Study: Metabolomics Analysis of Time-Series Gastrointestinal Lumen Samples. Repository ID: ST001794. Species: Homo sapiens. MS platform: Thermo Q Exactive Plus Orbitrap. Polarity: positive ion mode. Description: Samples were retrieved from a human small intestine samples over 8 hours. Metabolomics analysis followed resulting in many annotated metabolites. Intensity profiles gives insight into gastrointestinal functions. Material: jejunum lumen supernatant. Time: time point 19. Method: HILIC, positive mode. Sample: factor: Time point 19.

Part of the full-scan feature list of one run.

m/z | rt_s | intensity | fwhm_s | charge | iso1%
80.9481 | 327 | 1.6e5 | 6 | - | -
214.1452 | 327 | 5.7e5 | 8 | - | -
546.3569 | 327 | 2.3e5 | 2 | - | -
214.0306 | 328 | 5.6e5 | 8 | 1 | 14
522.3571 | 328 | 7.9e5 | 3 | 1 | 28
113.1638 | 329 | 1.5e6 | 4 | - | -
214.0339 | 329 | 6.8e5 | 11 | 1 | 11
158.1545 | 329 | 2.2e5 | 4 | - | -
542.3248 | 329 | 1.4e5 | 2 | - | -
510.3567 | 329 | 1.4e6 | 3 | 1 | 30
214.1127 | 329 | 1.9e5 | 16 | - | -
74.0966 | 330 | 1.8e6 | 14 | - | -
60.0447 | 330 | 1.1e6 | 4 | - | -
544.2696 | 330 | 2.1e5 | 1 | - | -
103.1313 | 330 | 1.4e5 | 10 | - | -
590.4220 | 330 | 5.7e5 | 2 | - | -
499.3041 | 330 | 4.5e5 | 2 | - | -
523.2905 | 330 | 3.0e5 | 2 | - | -
481.2939 | 330 | 2.1e5 | 2 | - | -
538.2612 | 330 | 1.6e5 | 6 | - | -
214.1497 | 331 | 5.9e5 | 5 | - | -
246.1706 | 331 | 5.8e5 | 3 | 1 | 12
200.0744 | 331 | 1.4e5 | 13 | - | -
198.1608 | 331 | 1.3e5 | 4 | - | -
84.0810 | 331 | 8.6e5 | 5 | - | -
244.1915 | 331 | 2.0e5 | 18 | - | -
119.0858 | 331 | 1.6e5 | 2 | - | -
558.3586 | 332 | 8.0e5 | 3 | 1 | 30
129.3304 | 332 | 6.5e5 | 3 | - | -
595.3506 | 332 | 6.2e5 | 4 | 1 | 47
116.0686 | 332 | 5.3e5 | 3 | 1 | 12
125.0738 | 332 | 4.8e5 | 2 | - | -
129.3335 | 332 | 4.0e5 | 3 | - | -
91.0544 | 332 | 3.7e5 | 3 | - | -
568.3415 | 332 | 3.6e5 | 2 | - | -
116.0712 | 332 | 3.4e5 | 3 | - | -
120.5712 | 332 | 2.4e5 | 3 | - | -
105.0702 | 332 | 2.3e5 | 3 | - | -
126.0223 | 332 | 2.3e5 | 2 | - | -
129.5813 | 332 | 1.8e5 | 3 | - | -
531.3473 | 332 | 1.6e5 | 2 | - | -
616.4118 | 332 | 1.4e5 | 3 | - | -
120.5739 | 332 | 1.4e5 | 3 | - | -
116.3195 | 332 | 1.3e5 | 3 | - | -
125.3248 | 332 | 1.3e5 | 2 | - | -
125.0767 | 332 | 2.9e5 | 2 | - | -
494.3250 | 332 | 2.7e5 | 2 | - | -
547.3671 | 332 | 2.0e5 | 3 | - | -
544.3415 | 333 | 1.4e6 | 3 | - | -
593.3350 | 333 | 5.2e5 | 4 | 1 | 40
591.3191 | 333 | 3.6e5 | 3 | 1 | 46
515.3165 | 333 | 1.5e5 | 2 | - | -
522.2872 | 334 | 9.3e5 | 7 | - | -
590.4213 | 334 | 5.5e5 | 2 | 1 | 37
431.3852 | 334 | 4.5e5 | 42 | 1 | 28
495.3804 | 334 | 2.6e5 | 2 | 1 | 47
498.2893 | 334 | 2.6e5 | 2 | - | -
547.3606 | 334 | 1.9e5 | 5 | - | -
88.1123 | 334 | 1.2e6 | 3 | - | -
214.1474 | 334 | 6.4e5 | 3 | - | -
214.0745 | 334 | 5.2e5 | 93 | - | -
105.0450 | 334 | 2.3e5 | 34 | - | -
544.2695 | 334 | 1.9e5 | 3 | - | -
214.0676 | 334 | 1.8e5 | 16 | - | -
567.3448 | 334 | 1.6e5 | 3 | - | -
448.3068 | 335 | 3.5e5 | 3 | 1 | 24
532.3387 | 335 | 4.9e5 | 2 | 1 | 22
568.4101 | 335 | 2.1e5 | 2 | 1 | 36
127.5867 | 335 | 2.1e5 | 2 | - | -
127.5897 | 335 | 1.3e5 | 2 | - | -
60.0447 | 335 | 1.1e6 | 7 | - | -
430.2966 | 335 | 1.7e5 | 3 | - | -
520.3414 | 336 | 1.7e6 | 2 | 1 | 31
102.1280 | 336 | 1.4e6 | 2 | - | -
214.0362 | 336 | 4.1e5 | 4 | - | -
214.1439 | 336 | 3.5e5 | 2 | - | -
74.0966 | 336 | 1.9e6 | 6 | - | -
88.1123 | 336 | 1.2e6 | 6 | - | -
358.2710 | 336 | 9.9e5 | 3 | 1 | 25
416.3244 | 336 | 2.1e5 | 2 | - | -
554.3945 | 337 | 4.2e5 | 2 | 1 | 25
124.0828 | 337 | 2.7e5 | 3 | - | -
104.1072 | 337 | 1.6e6 | 6 | - | -
518.3221 | 337 | 1.0e6 | 2 | 1 | 38
534.2968 | 337 | 2.2e5 | 2 | - | -
540.3791 | 337 | 1.5e5 | 2 | - | -
102.1280 | 338 | 1.3e6 | 4 | - | -
503.3169 | 338 | 1.6e5 | 2 | - | -
77.0389 | 338 | 1.5e6 | 4 | 1 | 9
494.3254 | 339 | 9.2e5 | 2 | 1 | 24
515.3163 | 339 | 1.3e5 | 3 | - | -
603.4055 | 339 | 1.6e6 | 2 | 1 | 35
648.4637 | 339 | 1.5e6 | 2 | 1 | 32
540.3367 | 339 | 1.1e6 | 2 | 1 | 28
558.3475 | 339 | 9.6e5 | 3 | 1 | 34
522.3261 | 339 | 7.7e5 | 2 | 1 | 38
580.3296 | 339 | 7.0e5 | 3 | 1 | 36
66.1156 | 339 | 6.6e5 | 4 | - | -
504.3155 | 339 | 5.4e5 | 2 | 1 | 39
482.3254 | 339 | 3.1e5 | 2 | - | -
